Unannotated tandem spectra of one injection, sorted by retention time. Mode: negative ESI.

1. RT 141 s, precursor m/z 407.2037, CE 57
104.945 15
227.140 100
303.121 18
332.379 19

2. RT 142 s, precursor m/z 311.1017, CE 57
60.456 10
62.345 10
70.775 10
113.334 10
165.890 11
206.369 12
227.140 100

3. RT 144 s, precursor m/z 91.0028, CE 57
73.946 100

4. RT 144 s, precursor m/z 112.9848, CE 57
68.995 100
112.985 3

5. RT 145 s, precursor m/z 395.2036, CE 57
82.515 8
102.546 10
109.752 9
116.071 9
171.149 17
215.140 100
238.446 10

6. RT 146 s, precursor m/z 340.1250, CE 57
74.024 59
116.034 28
160.061 100
206.754 24

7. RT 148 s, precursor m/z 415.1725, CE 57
53.803 24
56.634 21
66.518 22
77.455 21
78.110 25
224.559 26
234.633 20
235.110 100

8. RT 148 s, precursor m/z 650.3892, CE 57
154.821 16
180.113 24
265.269 17
418.777 17
650.392 100

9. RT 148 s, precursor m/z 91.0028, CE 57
57.957 100
64.596 90
82.901 87

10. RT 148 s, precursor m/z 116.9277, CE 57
73.028 6
99.925 69
116.928 100

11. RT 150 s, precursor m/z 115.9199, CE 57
99.925 79
115.920 100

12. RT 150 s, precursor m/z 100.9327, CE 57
93.946 11
100.933 100

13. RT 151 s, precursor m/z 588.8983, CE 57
112.985 100
248.962 67

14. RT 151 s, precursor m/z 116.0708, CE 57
99.925 100
116.071 81

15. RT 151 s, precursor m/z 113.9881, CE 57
54.048 63
63.017 65
97.930 100

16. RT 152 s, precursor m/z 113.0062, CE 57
51.567 67
54.343 71
80.680 70
84.990 100
93.607 74
99.320 75

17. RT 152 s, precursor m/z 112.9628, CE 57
68.995 100
84.990 48
85.029 8
106.901 6

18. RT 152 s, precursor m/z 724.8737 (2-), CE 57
112.985 100
133.995 26
248.962 34
316.948 39
439.681 22
452.915 27
454.440 24
511.067 21

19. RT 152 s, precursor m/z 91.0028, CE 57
63.693 100
75.740 94

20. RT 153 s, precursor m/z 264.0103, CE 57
56.853 5
94.011 6
128.035 100
196.023 40
240.307 5

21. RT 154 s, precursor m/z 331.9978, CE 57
55.768 7
102.746 7
128.035 100
196.023 48

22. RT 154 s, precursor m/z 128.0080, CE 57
72.170 61
82.029 100
91.988 61
114.479 54
121.728 70

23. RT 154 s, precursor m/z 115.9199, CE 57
69.062 2
99.925 67
115.920 100

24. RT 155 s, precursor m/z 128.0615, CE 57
82.029 88
128.059 100

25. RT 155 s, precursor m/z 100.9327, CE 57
55.018 13
84.018 13
100.933 100

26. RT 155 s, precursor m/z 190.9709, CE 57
57.034 4
85.029 23
87.008 40
111.008 100
129.019 9
173.009 4

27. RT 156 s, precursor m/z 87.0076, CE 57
81.603 66
84.841 66
87.008 100

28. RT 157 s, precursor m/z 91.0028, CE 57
63.840 100
71.942 86
80.585 88
81.487 92

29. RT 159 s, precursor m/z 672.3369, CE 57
124.099 12
173.171 14
270.856 12
292.990 13
672.338 100

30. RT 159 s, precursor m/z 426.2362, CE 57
113.071 16
127.051 6
180.114 27
198.126 13
426.236 100

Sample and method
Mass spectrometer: Thermo Q Exactive HF hybrid Orbitrap
Run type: medium control
Dose: 20 µM
Material: bacterial growth medium
Medium: Brain Heart Infusion
This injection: sample source: bacterial growth media; factor: Bicalutamide
Dataset: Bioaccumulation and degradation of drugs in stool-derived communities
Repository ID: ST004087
